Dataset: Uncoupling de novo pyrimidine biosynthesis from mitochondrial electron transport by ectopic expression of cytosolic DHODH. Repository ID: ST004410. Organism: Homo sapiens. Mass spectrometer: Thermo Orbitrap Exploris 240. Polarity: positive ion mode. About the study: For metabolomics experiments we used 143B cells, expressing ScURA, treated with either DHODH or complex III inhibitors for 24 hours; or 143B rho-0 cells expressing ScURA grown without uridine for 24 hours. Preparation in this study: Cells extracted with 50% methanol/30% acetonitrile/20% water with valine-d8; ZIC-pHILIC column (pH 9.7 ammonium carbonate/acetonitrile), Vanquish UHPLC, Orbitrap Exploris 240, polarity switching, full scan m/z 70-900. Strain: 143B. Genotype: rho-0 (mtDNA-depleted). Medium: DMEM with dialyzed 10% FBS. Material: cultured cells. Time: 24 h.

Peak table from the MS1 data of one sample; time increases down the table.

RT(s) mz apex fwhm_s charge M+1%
66 836.544 4.7e5 9 1 62
66 788.543 4.2e5 8 1 52
66 628.195 3.7e5 6 1 65
66 625.519 3.3e5 6 1 50
66 810.528 3.0e5 6 - -
66 800.580 2.7e5 9 - -
66 504.323 2.6e5 6 - -
66 760.513 2.4e5 10 - -
66 702.214 2.3e5 9 3 100
66 150.027 2.2e5 13 - -
66 880.587 2.1e5 6 - -
66 577.519 2.0e5 4 - -
66 627.535 2.0e5 7 - -
66 878.574 2.0e5 6 - -
66 480.157 2.0e5 7 - -
66 596.488 1.8e5 8 - -
66 821.589 1.8e5 6 - -
66 852.559 1.6e5 6 - -
66 736.513 1.6e5 5 - -
66 776.232 1.6e5 6 - -
66 313.274 1.5e5 10 - -
66 575.504 1.5e5 4 - -
66 764.542 1.5e5 5 - -
66 770.571 7.2e5 12 1 51
66 778.538 7.0e5 9 1 39
66 708.512 6.7e5 8 - -
66 618.400 6.7e5 6 1 38
66 690.457 6.3e5 6 1 50
66 371.101 6.3e5 6 1 24
66 769.559 6.2e5 12 - -
66 790.538 6.0e5 11 1 50
66 740.523 5.9e5 11 1 46
66 725.531 5.8e5 13 - -
66 626.215 5.4e5 8 1 48
66 854.570 5.3e5 9 1 70
66 742.539 4.6e5 14 1 48
66 858.601 4.5e5 10 1 49
66 764.523 4.0e5 10 - -
66 790.575 3.7e5 15 - -
66 71.085 3.6e5 13 - -
66 297.082 3.4e5 6 - -
66 784.036 3.2e5 5 - -
66 558.403 3.1e5 7 - -
66 475.297 3.1e5 7 - -
66 824.580 2.9e5 7 1 42
66 463.131 2.9e5 10 - -
66 714.543 2.7e5 10 - -
66 538.145 2.6e5 9 - -
66 494.348 2.6e5 12 - -
66 280.162 2.2e5 11 - -
66 92.510 2.1e5 8 - -
66 81.618 2.0e5 10 - -
66 700.235 2.0e5 6 - -
66 261.148 1.9e5 9 - -
66 789.038 1.8e5 4 2 118
66 536.390 1.8e5 7 - -
66 89.730 1.5e5 6 - -
66 445.120 1.4e5 6 - -
66 113.132 1.4e5 6 - -
66 86.728 1.3e5 6 - -
67 81.506 1.1e6 6 - -
67 763.594 1.0e6 12 - -
67 818.606 1.0e6 9 1 60
67 690.543 9.5e5 10 - -
67 820.622 8.6e5 11 1 43
67 830.569 7.5e5 6 1 49
67 720.554 7.4e5 11 1 43
67 742.575 7.3e5 11 1 55
67 84.397 6.8e5 10 - -
67 860.616 6.7e5 11 1 44
67 536.165 6.5e5 11 1 52
67 87.512 6.5e5 10 - -
67 728.522 6.2e5 8 1 49
67 664.528 6.2e5 11 1 36
67 89.843 6.0e5 9 - -
67 86.952 5.8e5 8 - -
67 856.585 5.8e5 6 1 42
67 796.586 5.8e5 10 1 59
67 87.176 5.3e5 10 - -
67 78.504 5.0e5 11 - -
67 748.612 4.9e5 15 - -
67 822.601 4.8e5 6 1 43
67 682.486 4.5e5 10 - -
67 452.337 4.3e5 11 - -
67 748.549 3.9e5 16 1 52
67 84.509 3.8e5 9 - -
67 818.569 3.4e5 11 - -
67 610.184 3.4e5 11 - -
67 651.443 3.2e5 13 - -
67 81.171 3.2e5 9 - -
67 89.619 3.1e5 10 - -
67 79.842 3.0e5 14 - -
67 752.559 3.0e5 10 - -
67 89.954 2.7e5 12 - -
67 87.064 2.6e5 8 - -
67 84.285 2.5e5 7 - -
67 690.562 2.5e5 12 - -
67 612.163 2.4e5 6 - -
67 576.411 2.3e5 9 - -
67 165.054 2.2e5 14 - -
67 82.952 2.2e5 11 - -
67 78.280 2.2e5 11 - -
67 690.507 2.1e5 11 - -
67 532.384 2.1e5 11 - -
67 863.636 2.0e5 7 - -
67 183.139 2.0e5 7 - -
67 688.527 2.0e5 7 - -
67 87.399 1.9e5 8 - -
67 722.533 1.9e5 11 - -
67 775.568 1.9e5 6 - -
67 840.573 1.9e5 6 - -
67 883.604 1.9e5 5 - -
67 810.551 1.7e5 6 2 121
67 84.062 1.7e5 9 - -
67 783.834 1.6e5 6 - -
67 84.733 1.6e5 9 - -
67 190.147 1.6e5 10 - -
67 802.594 1.4e5 4 - -
67 196.651 1.4e5 6 - -
67 87.623 1.4e5 7 - -
67 714.506 1.3e5 6 - -
67 199.169 1.1e5 6 - -
67 90.066 1.1e5 6 - -
67 77.951 1.1e5 5 - -
68 794.571 8.9e5 10 - -
68 692.523 7.3e5 10 1 33
68 750.543 6.9e5 15 1 48
68 800.617 6.4e5 12 1 53
68 776.580 6.3e5 7 1 48
68 792.555 6.0e5 15 - -
68 738.507 4.3e5 10 1 39
68 676.455 4.0e5 14 - -
68 798.565 3.6e5 6 1 58
68 765.526 3.2e5 11 - -
68 740.558 2.8e5 9 - -
68 722.513 2.4e5 12 - -
68 90.067 2.4e5 9 - -
68 824.616 2.3e5 8 - -
68 738.544 2.2e5 6 - -
68 822.564 2.1e5 5 - -
68 78.616 2.0e5 11 - -
68 776.559 2.0e5 10 - -
68 634.481 1.8e5 8 - -
68 92.734 1.4e5 6 - -
68 97.821 1.4e5 8 - -
68 78.175 1.3e5 6 - -
68 308.280 1.3e5 44 - -
69 768.555 9.5e5 13 - -
69 798.601 5.5e5 7 1 48
69 389.112 3.0e5 14 - -
69 104.107 2.7e5 13 - -
69 636.496 2.5e5 9 - -
69 85.399 2.1e5 11 - -
69 772.548 2.0e5 7 - -
69 676.491 1.8e5 6 - -
69 85.843 1.8e5 6 - -
69 756.589 1.6e5 6 - -
69 419.315 1.6e5 10 - -
69 488.358 1.6e5 5 - -
69 82.956 1.4e5 9 - -
69 718.596 1.4e5 7 - -
69 277.199 1.1e5 6 - -
70 724.527 1.1e6 12 - -
70 279.159 1.1e6 19 - -
70 735.564 9.4e5 13 - -
70 774.600 7.7e5 13 1 52
70 814.633 7.0e5 12 1 52
70 716.523 5.9e5 13 1 56
70 822.636 5.4e5 9 1 47
70 689.559 5.3e5 13 - -
70 691.547 4.1e5 9 - -
70 750.564 3.4e5 13 - -
70 709.515 3.0e5 11 - -
70 709.547 2.9e5 10 - -
70 702.507 2.8e5 7 - -
70 408.369 2.8e5 11 - -
70 371.315 2.3e5 12 - -
70 882.600 2.2e5 7 - -
70 864.646 2.1e5 8 - -
70 791.579 1.9e5 8 - -
70 88.290 1.4e5 6 - -
70 753.563 1.4e5 7 - -
71 748.528 5.7e5 12 1 57
71 184.073 5.5e5 9 - -
71 774.564 3.9e5 8 - -
71 705.582 3.3e5 12 - -
71 780.590 2.3e5 9 - -
71 444.331 2.2e5 9 - -
71 786.648 2.2e5 8 - -
72 650.439 7.2e5 15 - -
72 795.573 4.1e5 18 - -
72 633.419 3.8e5 8 - -
72 820.585 3.7e5 10 - -
72 774.544 1.8e5 8 - -
72 516.426 1.5e5 10 - -
72 636.423 1.4e5 6 - -
73 400.244 4.3e5 17 - -
73 438.379 2.7e5 9 - -
73 752.521 2.0e5 13 - -
73 101.302 2.0e5 6 - -
